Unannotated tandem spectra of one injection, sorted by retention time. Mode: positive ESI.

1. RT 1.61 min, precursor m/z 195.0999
{"mz_values": [107.0486, 115.0541, 116.0615, 117.0644, 118.0673, 125.0142, 135.0428, 144.0571, 151.0304, 178.0417],
 "intensity_values": [158, 898, 999, 118, 97, 106, 288, 439, 379, 99]}

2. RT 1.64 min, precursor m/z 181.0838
{"mz_values": [97.9698, 113.9622, 115.0546, 116.0622, 123.0807, 126.0431, 143.0757, 144.0574, 145.0601, 149.0144],
 "intensity_values": [113, 104, 520, 549, 114, 51, 59, 999, 147, 77]}

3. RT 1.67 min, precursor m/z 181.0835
{"mz_values": [95.0495, 97.9700, 115.0547, 116.0621, 117.0661, 123.0813, 126.0461, 143.0738, 144.0570, 145.0598],
 "intensity_values": [52, 71, 559, 389, 47, 153, 43, 49, 999, 124]}

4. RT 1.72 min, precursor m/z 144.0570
{"mz_values": [84.9639, 89.0391, 115.0545, 116.0598, 122.0190, 144.0574],
 "intensity_values": [43, 48, 999, 219, 46, 168]}

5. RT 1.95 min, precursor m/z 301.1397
{"mz_values": [108.0811, 126.0920, 127.0945, 135.0548, 136.0751, 137.0835, 139.0058, 154.0874, 168.0470, 175.0288],
 "intensity_values": [50, 999, 100, 112, 183, 156, 62, 42, 232, 45]}

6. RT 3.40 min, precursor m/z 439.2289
{"mz_values": [137.0708, 223.1066, 249.0866, 250.0903, 291.1083, 292.1104, 326.1449, 380.1815, 381.1838, 439.2289],
 "intensity_values": [999, 84, 464, 106, 326, 73, 257, 443, 113, 438]}

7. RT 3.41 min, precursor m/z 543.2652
{"mz_values": [70.0667, 110.0704, 231.0550, 279.1332, 280.1335, 281.1355, 336.2012, 439.1513, 510.1980, 541.2719],
 "intensity_values": [92, 152, 87, 999, 130, 114, 302, 120, 145, 122]}

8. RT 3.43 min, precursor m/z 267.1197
{"mz_values": [91.0531, 111.0438, 123.0788, 136.0757, 139.0048, 147.0554, 153.0533, 179.1063, 209.0732, 267.1191],
 "intensity_values": [256, 226, 836, 999, 244, 467, 232, 262, 419, 252]}

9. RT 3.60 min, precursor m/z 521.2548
{"mz_values": [84.0802, 129.1025, 215.1356, 251.1215, 267.1236, 269.1360, 314.1536, 323.1495, 366.1270, 521.2551],
 "intensity_values": [21, 18, 23, 13, 28, 19, 13, 16, 16, 999]}

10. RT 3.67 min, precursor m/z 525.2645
{"mz_values": [220.1065, 223.1069, 306.1440, 307.1298, 349.1497, 377.1429, 394.1711, 412.1814, 413.1848, 525.2639],
 "intensity_values": [77, 93, 215, 83, 216, 95, 48, 468, 98, 999]}

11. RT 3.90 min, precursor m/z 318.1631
{"mz_values": [123.0809, 124.0742, 180.1004, 195.0894, 226.0733, 227.0749, 240.0903, 241.0942, 255.1129, 315.6572],
 "intensity_values": [486, 390, 638, 495, 416, 398, 482, 999, 422, 785]}

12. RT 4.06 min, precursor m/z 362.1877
{"mz_values": [130.0637, 146.0575, 159.0887, 185.0703, 186.0739, 188.0697, 231.0727, 253.1287, 359.6774, 362.1886],
 "intensity_values": [139, 114, 258, 999, 175, 185, 252, 115, 95, 300]}

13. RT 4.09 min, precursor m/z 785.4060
{"mz_values": [196.0520, 229.1508, 785.4055],
 "intensity_values": [7, 9, 999]}

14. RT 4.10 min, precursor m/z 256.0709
{"mz_values": [116.0607, 125.0140, 144.0554, 151.0292, 153.0266, 154.0397, 179.0241, 196.0502, 197.0538, 198.0475],
 "intensity_values": [37, 102, 237, 184, 44, 44, 77, 999, 91, 218]}

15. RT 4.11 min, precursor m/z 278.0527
{"mz_values": [91.0518, 103.0533, 107.0475, 120.0800, 121.0828, 123.0818, 137.0962, 196.0496, 198.0448, 201.0417],
 "intensity_values": [63, 143, 78, 999, 136, 83, 114, 78, 64, 66]}

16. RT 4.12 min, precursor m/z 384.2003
{"mz_values": [89.0588, 133.0857, 177.1090, 207.0525, 233.0677, 277.0942, 381.1912, 381.6920, 382.1983, 384.2006],
 "intensity_values": [51, 61, 54, 31, 58, 49, 41, 93, 49, 999]}

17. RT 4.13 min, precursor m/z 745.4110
{"mz_values": [196.0501, 198.0473, 742.3853, 745.4119],
 "intensity_values": [22, 7, 6, 999]}

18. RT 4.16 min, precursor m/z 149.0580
{"mz_values": [77.0382, 95.0483, 105.0327, 106.0361, 149.0584],
 "intensity_values": [324, 111, 999, 112, 197]}

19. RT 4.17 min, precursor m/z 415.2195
{"mz_values": [89.0598, 99.0443, 123.0420, 123.0791, 195.0954, 209.0752, 233.0745, 255.1184, 349.1734, 391.1916],
 "intensity_values": [185, 127, 123, 157, 130, 264, 999, 224, 127, 155]}

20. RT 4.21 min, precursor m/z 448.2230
{"mz_values": [89.0593, 99.0441, 120.0793, 180.1001, 233.0742, 277.0893, 391.1886, 445.2142, 445.7137, 448.2220],
 "intensity_values": [20, 31, 21, 32, 63, 22, 28, 48, 49, 999]}

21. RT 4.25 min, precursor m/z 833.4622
{"mz_values": [133.0857, 830.4301, 833.4628],
 "intensity_values": [9, 6, 999]}

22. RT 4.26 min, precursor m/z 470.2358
{"mz_values": [123.0406, 133.0858, 267.1165, 277.0948, 355.2583, 435.2167, 467.2263, 467.7293, 468.2939, 470.2354],
 "intensity_values": [30, 41, 40, 30, 43, 29, 56, 35, 35, 999]}

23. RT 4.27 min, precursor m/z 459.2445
{"mz_values": [89.0588, 133.0837, 155.0681, 180.1009, 181.0802, 375.1936, 393.2081, 435.2176, 436.2085, 437.2264],
 "intensity_values": [954, 999, 705, 703, 685, 817, 568, 723, 606, 680]}

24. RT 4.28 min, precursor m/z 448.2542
{"mz_values": [89.0587, 133.0843, 144.0746, 177.1096, 207.0511, 218.0963, 233.0695, 251.0775, 277.0931, 425.2173],
 "intensity_values": [793, 999, 273, 591, 260, 294, 398, 372, 526, 430]}

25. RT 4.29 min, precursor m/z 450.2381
{"mz_values": [89.0591, 133.0848, 177.1094, 233.0687, 240.1102, 425.2184, 447.2304, 447.7311, 448.2342, 450.2374],
 "intensity_values": [45, 46, 34, 14, 13, 17, 82, 69, 24, 999]}

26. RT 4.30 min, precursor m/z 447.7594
{"mz_values": [89.0594, 133.0841, 177.1090, 218.0962, 233.0701, 251.0805, 262.1227, 277.0921, 425.2181, 425.7157],
 "intensity_values": [696, 999, 375, 265, 243, 200, 162, 218, 287, 169]}

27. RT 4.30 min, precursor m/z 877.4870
{"mz_values": [89.0591, 133.0842, 204.0846, 209.0761, 243.1423, 355.1581, 473.2261, 874.4512, 875.4567, 877.4875],
 "intensity_values": [6, 11, 6, 6, 5, 10, 6, 9, 6, 999]}

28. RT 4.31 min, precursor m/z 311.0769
{"mz_values": [92.0485, 108.0430, 154.0587, 155.0660, 156.0091, 156.0744, 173.0559, 218.0194, 245.1001, 311.0765],
 "intensity_values": [160, 363, 104, 57, 385, 999, 90, 99, 113, 177]}

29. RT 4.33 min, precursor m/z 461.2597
{"mz_values": [87.0426, 89.0587, 133.0841, 134.0875, 144.0746, 166.0874, 177.1097, 178.1129, 180.0983, 221.1363],
 "intensity_values": [73, 964, 999, 62, 227, 100, 584, 66, 66, 151]}

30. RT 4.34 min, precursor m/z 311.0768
{"mz_values": [92.0486, 108.0430, 154.0593, 155.0670, 156.0091, 156.0747, 173.0562, 218.0200, 245.1001, 311.0764],
 "intensity_values": [189, 413, 120, 65, 354, 999, 92, 85, 107, 145]}

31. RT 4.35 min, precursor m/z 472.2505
{"mz_values": [89.0591, 133.0840, 144.0762, 177.1105, 345.1743, 355.2580, 469.2414, 469.7409, 470.2422, 472.2500],
 "intensity_values": [38, 41, 13, 20, 10, 25, 81, 47, 20, 999]}

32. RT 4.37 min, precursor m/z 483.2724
{"mz_values": [87.0422, 89.0589, 102.0661, 131.0687, 133.0841, 134.0868, 144.0751, 166.0879, 177.1094, 221.1353],
 "intensity_values": [67, 780, 61, 65, 999, 76, 205, 69, 526, 172]}

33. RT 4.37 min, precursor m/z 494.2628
{"mz_values": [89.0587, 133.0842, 144.0750, 177.1097, 491.2538, 491.7557, 492.2542, 492.7552, 494.2629],
 "intensity_values": [21, 28, 11, 16, 46, 33, 16, 6, 999]}

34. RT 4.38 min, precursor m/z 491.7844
{"mz_values": [89.0584, 133.0838, 144.0748, 166.0875, 177.1094, 218.0969, 221.1355, 233.0655, 277.0911, 469.2440],
 "intensity_values": [787, 999, 421, 232, 579, 116, 173, 145, 186, 187]}

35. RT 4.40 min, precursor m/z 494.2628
{"mz_values": [89.0592, 133.0839, 144.0753, 177.1093, 221.1337, 277.0924, 491.2537, 491.7547, 492.2552, 494.2625],
 "intensity_values": [38, 34, 11, 18, 8, 8, 50, 32, 10, 999]}

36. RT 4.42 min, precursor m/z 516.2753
{"mz_values": [89.0589, 133.0836, 144.0746, 177.1095, 513.2661, 513.7678, 514.2671, 514.7657, 516.2748],
 "intensity_values": [21, 29, 11, 15, 43, 31, 13, 5, 999]}

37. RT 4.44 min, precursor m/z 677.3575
{"mz_values": [89.0583, 133.0837, 177.1095, 393.2037, 437.2308, 481.2544, 674.3459, 674.8465, 675.3493, 677.3538],
 "intensity_values": [31, 48, 17, 19, 22, 19, 140, 85, 47, 999]}

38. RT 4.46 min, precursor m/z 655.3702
{"mz_values": [87.0430, 89.0582, 133.0840, 137.0572, 155.0691, 177.1095, 243.1163, 652.3336, 652.8373, 653.3377],
 "intensity_values": [226, 634, 999, 187, 132, 326, 145, 161, 160, 189]}

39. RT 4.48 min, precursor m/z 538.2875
{"mz_values": [89.0583, 133.0837, 144.0748, 166.0871, 177.1095, 535.2782, 535.7784, 536.2790, 538.2872],
 "intensity_values": [18, 23, 11, 9, 13, 31, 23, 12, 999]}

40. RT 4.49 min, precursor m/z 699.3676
{"mz_values": [87.0428, 89.0583, 133.0836, 155.0676, 177.1096, 481.2565, 696.3564, 696.8574, 697.3591, 699.3658],
 "intensity_values": [24, 119, 185, 23, 67, 23, 112, 77, 41, 999]}

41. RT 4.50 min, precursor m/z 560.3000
{"mz_values": [89.0584, 133.0837, 144.0746, 166.0865, 177.1091, 557.2914, 557.7918, 558.2943, 560.3002],
 "intensity_values": [18, 25, 10, 7, 15, 29, 19, 10, 999]}

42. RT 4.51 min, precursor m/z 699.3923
{"mz_values": [87.0424, 89.0583, 111.0426, 133.0835, 137.0578, 155.0672, 175.0929, 177.1098, 696.3538, 696.8594],
 "intensity_values": [128, 675, 99, 999, 91, 107, 102, 275, 199, 139]}

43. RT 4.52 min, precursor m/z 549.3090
{"mz_values": [87.0423, 89.0586, 124.0777, 131.0671, 133.0838, 134.0876, 144.0744, 166.0870, 177.1095, 221.1340],
 "intensity_values": [68, 605, 57, 54, 999, 76, 345, 124, 464, 104]}

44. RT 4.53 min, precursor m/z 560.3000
{"mz_values": [89.0581, 102.0660, 124.0782, 133.0835, 144.0742, 177.1093, 557.2910, 557.7957, 558.2889, 560.2996],
 "intensity_values": [55, 17, 12, 90, 17, 36, 25, 14, 13, 999]}

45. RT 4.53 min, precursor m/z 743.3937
{"mz_values": [89.0586, 133.0837, 177.1092, 437.2285, 481.2537, 525.2769, 740.3818, 740.8832, 741.3842, 743.3909],
 "intensity_values": [29, 51, 19, 19, 19, 20, 94, 85, 42, 999]}

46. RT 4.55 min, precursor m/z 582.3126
{"mz_values": [89.0582, 133.0839, 144.0747, 166.0869, 177.1093, 221.1347, 579.3046, 579.8055, 580.3057, 582.3125],
 "intensity_values": [19, 26, 15, 9, 13, 5, 23, 18, 9, 999]}

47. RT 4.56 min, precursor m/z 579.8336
{"mz_values": [89.0583, 133.0837, 144.0742, 166.0865, 177.1091, 188.0993, 221.1348, 262.1230, 265.1617, 569.3025],
 "intensity_values": [801, 999, 417, 334, 630, 104, 222, 63, 69, 61]}

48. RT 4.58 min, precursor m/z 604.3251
{"mz_values": [89.0582, 133.0838, 144.0746, 166.0871, 177.1090, 188.0993, 601.3157, 601.8179, 602.3193, 604.3250],
 "intensity_values": [21, 27, 14, 11, 18, 6, 31, 15, 8, 999]}

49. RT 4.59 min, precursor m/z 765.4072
{"mz_values": [87.0426, 89.0583, 133.0834, 177.1088, 239.1455, 525.2797, 762.3951, 762.8971, 763.3945, 765.4027],
 "intensity_values": [45, 150, 358, 119, 30, 32, 81, 66, 34, 999]}

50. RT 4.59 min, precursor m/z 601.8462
{"mz_values": [89.0584, 133.0841, 144.0744, 166.0862, 177.1089, 178.1129, 188.0994, 221.1344, 233.0658, 464.2085],
 "intensity_values": [729, 999, 509, 324, 501, 89, 147, 251, 64, 74]}

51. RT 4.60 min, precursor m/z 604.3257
{"mz_values": [89.0582, 102.0661, 124.0783, 133.0836, 144.0734, 177.1089, 601.3159, 601.8188, 602.3188, 604.3247],
 "intensity_values": [63, 14, 15, 109, 13, 44, 26, 16, 10, 999]}

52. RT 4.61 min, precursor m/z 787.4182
{"mz_values": [87.0425, 89.0586, 133.0839, 175.0942, 177.1089, 525.2799, 784.4074, 784.9087, 785.4110, 787.4160],
 "intensity_values": [30, 122, 195, 26, 111, 39, 91, 83, 41, 999]}

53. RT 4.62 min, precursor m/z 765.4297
{"mz_values": [87.0422, 89.0585, 131.0668, 133.0832, 134.0870, 177.1079, 239.1461, 762.3951, 762.9000, 763.3990],
 "intensity_values": [133, 547, 144, 999, 150, 355, 127, 262, 265, 131]}

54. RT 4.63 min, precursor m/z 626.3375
{"mz_values": [89.0582, 133.0833, 144.0738, 166.0862, 177.1093, 623.0221, 623.3299, 623.8318, 624.0253, 626.3368],
 "intensity_values": [21, 44, 15, 11, 21, 37, 24, 16, 10, 999]}

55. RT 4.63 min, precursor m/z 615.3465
{"mz_values": [89.0584, 133.0833, 144.0744, 166.0864, 177.1092, 178.1138, 188.0988, 221.1348, 365.1407, 613.2894],
 "intensity_values": [625, 999, 398, 270, 500, 81, 81, 131, 123, 150]}

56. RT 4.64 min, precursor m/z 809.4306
{"mz_values": [87.0429, 89.0583, 133.0838, 177.1078, 419.2203, 437.2258, 806.4204, 806.9186, 807.4200, 809.4275],
 "intensity_values": [29, 124, 208, 79, 25, 23, 82, 71, 32, 999]}

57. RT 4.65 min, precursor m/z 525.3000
{"mz_values": [87.0425, 89.0587, 123.0392, 133.0838, 137.0571, 267.1158, 295.1453, 331.1148, 523.2797, 523.7791],
 "intensity_values": [383, 970, 252, 999, 290, 275, 262, 215, 677, 346]}

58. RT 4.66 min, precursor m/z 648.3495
{"mz_values": [89.0587, 133.0834, 144.0741, 166.0862, 177.1090, 188.0989, 221.1343, 645.3386, 645.8413, 648.3488],
 "intensity_values": [23, 37, 16, 16, 21, 13, 9, 20, 16, 999]}

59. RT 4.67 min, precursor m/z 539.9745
{"mz_values": [89.0580, 111.0417, 133.0828, 137.0561, 155.0672, 177.1079, 209.0743, 267.1175, 295.1455, 537.2844],
 "intensity_values": [999, 165, 887, 226, 207, 300, 199, 145, 213, 143]}

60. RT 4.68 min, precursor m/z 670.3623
{"mz_values": [89.0583, 133.0840, 144.0742, 166.0866, 177.1080, 188.0988, 667.3541, 667.8582, 668.3589, 670.3624],
 "intensity_values": [22, 32, 20, 17, 23, 9, 28, 17, 11, 999]}

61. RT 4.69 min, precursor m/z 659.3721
{"mz_values": [87.0430, 89.0581, 133.0835, 134.0858, 144.0739, 166.0855, 177.1088, 188.1000, 221.1339, 657.3509],
 "intensity_values": [87, 750, 999, 96, 538, 189, 473, 142, 202, 88]}

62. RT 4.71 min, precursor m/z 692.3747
{"mz_values": [89.0583, 133.0834, 144.0736, 166.0867, 177.1085, 188.0993, 221.1337, 689.3631, 689.8677, 692.3745],
 "intensity_values": [23, 50, 25, 21, 22, 10, 10, 23, 15, 999]}

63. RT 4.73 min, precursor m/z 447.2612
{"mz_values": [73.0273, 89.0581, 90.0637, 102.0659, 110.0698, 111.0738, 124.0793, 133.0834, 404.2825, 447.2617],
 "intensity_values": [239, 466, 71, 69, 121, 94, 127, 423, 140, 999]}

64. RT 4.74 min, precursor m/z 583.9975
{"mz_values": [87.0421, 89.0585, 113.0567, 133.0829, 137.0552, 155.0666, 177.1090, 181.0805, 209.0731, 267.1176],
 "intensity_values": [291, 859, 121, 999, 150, 118, 360, 148, 124, 210]}

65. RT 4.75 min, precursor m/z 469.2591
{"mz_values": [89.0581, 102.0669, 124.0780, 133.0829, 177.1081, 209.0728, 345.1373, 346.1421, 437.2263, 467.2381],
 "intensity_values": [839, 241, 340, 938, 562, 223, 999, 250, 208, 311]}

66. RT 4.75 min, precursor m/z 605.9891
{"mz_values": [89.0583, 133.0832, 299.1323, 349.1756, 437.2281, 481.2539, 525.2759, 569.3031, 603.9717, 604.3109],
 "intensity_values": [766, 999, 463, 312, 493, 661, 657, 699, 442, 289]}

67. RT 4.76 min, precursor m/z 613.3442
{"mz_values": [89.0580, 131.0669, 133.0825, 137.0547, 177.1073, 181.0799, 349.1718, 393.1984, 437.2251, 569.3032],
 "intensity_values": [747, 132, 999, 148, 231, 130, 120, 131, 169, 164]}

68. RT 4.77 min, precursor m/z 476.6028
{"mz_values": [73.0271, 80.0536, 89.0581, 102.0658, 115.0737, 124.0777, 133.0827, 137.0536, 146.0904, 177.1076],
 "intensity_values": [231, 202, 999, 293, 82, 181, 606, 81, 96, 291]}

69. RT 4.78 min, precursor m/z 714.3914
{"mz_values": [89.0571, 102.0657, 133.0830, 137.0544, 177.1079, 197.0740, 209.0760, 345.1464, 397.1709, 714.3831],
 "intensity_values": [194, 123, 369, 65, 231, 64, 94, 73, 65, 999]}

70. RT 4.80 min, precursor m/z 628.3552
{"mz_values": [89.0574, 133.0822, 177.1091, 209.0728, 229.1521, 272.1696, 437.2216, 481.2482, 525.2775, 569.3015],
 "intensity_values": [768, 999, 497, 300, 387, 383, 206, 290, 262, 300]}

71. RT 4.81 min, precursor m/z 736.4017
{"mz_values": [89.0578, 123.0405, 133.0836, 137.0546, 177.1078, 180.0983, 271.1093, 303.1624, 307.1210, 736.3953],
 "intensity_values": [236, 78, 486, 132, 145, 206, 84, 188, 353, 999]}

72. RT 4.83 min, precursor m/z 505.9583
{"mz_values": [73.0269, 80.0515, 87.0425, 89.0581, 102.0645, 124.0781, 133.0826, 144.0739, 177.1064, 197.0707],
 "intensity_values": [325, 138, 103, 786, 289, 300, 999, 109, 271, 103]}

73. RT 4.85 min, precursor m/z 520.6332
{"mz_values": [73.0269, 80.0520, 87.0426, 89.0577, 102.0646, 124.0775, 133.0828, 146.0902, 177.1076, 196.0813],
 "intensity_values": [197, 235, 120, 945, 220, 216, 999, 138, 329, 95]}

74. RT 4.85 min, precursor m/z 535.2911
{"mz_values": [89.0576, 124.0771, 133.0824, 144.0727, 166.0848, 177.1067, 188.0973, 197.0751, 221.1335, 532.6039],
 "intensity_values": [849, 189, 999, 361, 180, 689, 270, 176, 175, 247]}

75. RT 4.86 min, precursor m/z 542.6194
{"mz_values": [89.0576, 133.0826, 144.0721, 166.0863, 177.1073, 209.0742, 421.2251, 540.6132, 540.9463, 542.6177],
 "intensity_values": [149, 321, 127, 90, 285, 94, 81, 227, 268, 999]}

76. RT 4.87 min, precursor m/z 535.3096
{"mz_values": [73.0270, 80.0531, 89.0577, 102.0651, 123.0392, 124.0774, 133.0823, 144.0730, 146.0888, 177.1067],
 "intensity_values": [201, 146, 665, 339, 108, 179, 999, 113, 101, 353]}

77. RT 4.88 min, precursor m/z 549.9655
{"mz_values": [89.0567, 124.0770, 133.0825, 144.0714, 166.0849, 177.1075, 188.0960, 221.1324, 547.2847, 547.3479],
 "intensity_values": [556, 195, 999, 276, 170, 484, 162, 191, 333, 165]}

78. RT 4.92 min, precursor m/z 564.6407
{"mz_values": [73.0266, 80.0523, 87.0420, 89.0576, 102.0650, 124.0774, 133.0821, 146.0903, 177.1066, 221.1309],
 "intensity_values": [120, 138, 160, 741, 336, 271, 999, 160, 347, 118]}

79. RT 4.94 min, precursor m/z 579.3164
{"mz_values": [80.0518, 87.0423, 89.0575, 102.0645, 124.0773, 133.0819, 144.0722, 146.0886, 177.1071, 577.3022],
 "intensity_values": [162, 134, 505, 365, 260, 999, 107, 191, 351, 97]}

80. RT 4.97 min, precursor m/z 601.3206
{"mz_values": [89.0570, 124.0779, 133.0817, 137.0532, 144.0720, 145.1303, 166.0845, 177.1078, 197.0724, 601.3161],
 "intensity_values": [816, 296, 999, 239, 270, 205, 265, 504, 252, 871]}

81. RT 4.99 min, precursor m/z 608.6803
{"mz_values": [80.0528, 89.0574, 102.0646, 124.0762, 133.0814, 146.0893, 155.0954, 177.1067, 180.0970, 303.1607],
 "intensity_values": [241, 484, 227, 218, 999, 201, 154, 394, 497, 225]}

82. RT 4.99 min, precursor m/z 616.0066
{"mz_values": [89.0578, 102.0638, 124.0755, 133.0817, 137.0549, 144.0719, 168.1015, 177.1070, 209.0735, 221.1353],
 "intensity_values": [424, 145, 195, 999, 151, 233, 138, 511, 183, 137]}

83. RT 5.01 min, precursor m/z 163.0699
{"mz_values": [77.0378, 91.0507, 95.0464, 105.0308, 105.0648, 106.0328, 115.0505, 128.0594],
 "intensity_values": [234, 53, 100, 999, 58, 82, 59, 51]}

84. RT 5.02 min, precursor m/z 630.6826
{"mz_values": [89.0575, 102.0644, 133.0816, 144.0728, 177.1078, 197.0731, 209.0703, 221.1293, 329.1381, 339.1327],
 "intensity_values": [700, 231, 999, 189, 420, 207, 230, 139, 316, 159]}

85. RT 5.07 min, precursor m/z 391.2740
{"mz_values": [119.0834, 133.0976, 145.0969, 159.1129, 199.1425, 229.1528, 245.1465, 247.1623, 355.2548, 356.2576],
 "intensity_values": [224, 188, 267, 267, 182, 152, 233, 864, 999, 200]}

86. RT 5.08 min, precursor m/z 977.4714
{"mz_values": [123.0778, 247.1608, 355.2538, 356.2567, 373.2661, 374.2671, 391.2711, 392.2751, 413.2560, 489.2918],
 "intensity_values": [45, 53, 999, 224, 363, 110, 90, 40, 63, 44]}

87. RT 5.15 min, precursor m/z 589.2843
{"mz_values": [133.0819, 346.1824, 348.1963, 392.1855, 406.1989, 421.2240, 464.2040, 465.2104, 466.2168, 589.2885],
 "intensity_values": [84, 119, 264, 113, 179, 219, 999, 807, 285, 267]}

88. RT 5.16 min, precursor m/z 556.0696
{"mz_values": [73.0269, 89.0573, 102.0652, 124.0761, 133.0821, 177.1074, 197.0714, 209.0713, 394.1575, 412.1668],
 "intensity_values": [214, 594, 382, 235, 999, 259, 185, 219, 390, 206]}

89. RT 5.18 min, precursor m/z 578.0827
{"mz_values": [73.0269, 80.0538, 87.0420, 89.0576, 102.0640, 124.0772, 133.0822, 146.0896, 177.1078, 221.1341],
 "intensity_values": [268, 108, 174, 694, 333, 310, 999, 193, 356, 121]}

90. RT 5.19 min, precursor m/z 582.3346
{"mz_values": [73.0266, 89.0578, 102.0646, 124.0767, 133.0820, 144.0726, 166.0851, 177.1076, 462.1888, 463.2003],
 "intensity_values": [185, 709, 193, 357, 999, 189, 228, 538, 240, 170]}

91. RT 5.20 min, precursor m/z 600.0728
{"mz_values": [73.0241, 80.0493, 87.0388, 89.0542, 102.0609, 124.0726, 133.0772, 144.0673, 146.0845, 177.1004],
 "intensity_values": [215, 124, 147, 826, 273, 253, 999, 93, 155, 358]}

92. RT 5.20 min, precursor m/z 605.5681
{"mz_values": [89.0544, 102.0611, 124.0725, 133.0771, 144.0674, 146.0846, 166.0778, 177.1009, 221.1223, 299.1211],
 "intensity_values": [637, 229, 257, 999, 287, 144, 239, 494, 102, 136]}

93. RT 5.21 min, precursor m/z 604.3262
{"mz_values": [73.0243, 89.0540, 102.0604, 124.0722, 133.0773, 144.0676, 146.0849, 166.0777, 177.1006, 299.1208],
 "intensity_values": [183, 659, 291, 312, 999, 220, 143, 296, 532, 157]}

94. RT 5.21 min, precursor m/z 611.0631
{"mz_values": [73.0244, 80.0498, 87.0382, 89.0542, 102.0613, 124.0726, 133.0773, 144.0678, 146.0844, 177.1009],
 "intensity_values": [169, 165, 128, 659, 272, 332, 999, 114, 157, 403]}

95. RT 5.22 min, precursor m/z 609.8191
{"mz_values": [73.0242, 89.0544, 102.0610, 124.0727, 133.0773, 146.0843, 155.0891, 166.0776, 177.1003, 180.0917],
 "intensity_values": [176, 691, 324, 286, 999, 121, 116, 148, 425, 124]}

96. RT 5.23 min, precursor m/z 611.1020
{"mz_values": [73.0268, 80.0520, 87.0422, 89.0577, 102.0648, 124.0768, 133.0823, 146.0886, 166.0845, 177.1071],
 "intensity_values": [172, 118, 198, 731, 486, 288, 999, 105, 114, 357]}

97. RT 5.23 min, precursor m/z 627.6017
{"mz_values": [80.0527, 89.0573, 102.0646, 124.0770, 133.0819, 144.0725, 146.0896, 166.0849, 177.1066, 188.0972],
 "intensity_values": [173, 651, 344, 387, 999, 300, 151, 193, 584, 135]}

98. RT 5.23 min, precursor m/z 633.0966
{"mz_values": [73.0267, 80.0525, 87.0415, 89.0574, 102.0648, 124.0770, 133.0818, 144.0729, 146.0893, 177.1067],
 "intensity_values": [153, 124, 126, 700, 331, 331, 999, 173, 169, 444]}

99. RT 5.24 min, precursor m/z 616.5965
{"mz_values": [87.0420, 89.0570, 102.0642, 124.0769, 133.0817, 144.0717, 146.0896, 177.1065, 209.0708, 539.9871],
 "intensity_values": [170, 579, 332, 364, 999, 217, 252, 422, 175, 286]}

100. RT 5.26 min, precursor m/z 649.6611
{"mz_values": [73.0321, 89.0636, 102.0721, 124.0857, 133.0916, 144.0828, 146.1005, 166.0964, 177.1198, 221.1474],
 "intensity_values": [132, 637, 281, 338, 999, 285, 191, 220, 525, 154]}

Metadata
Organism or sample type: Homo sapiens
Mass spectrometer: maXis
Study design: Untargeted LC-MS/MS of human fecal swab extracts to test swab collection and wash extraction for a feeding study. Samples are fecal swabs, run with extraction blanks and standard mixes.
Sample: method: C18 RP-UHPLC, positive ESI, Bruker maXis Impact HD; extract: 90% ethanol, resuspended in 50% methanol; material: feces (swab extract)
Study: feeding study
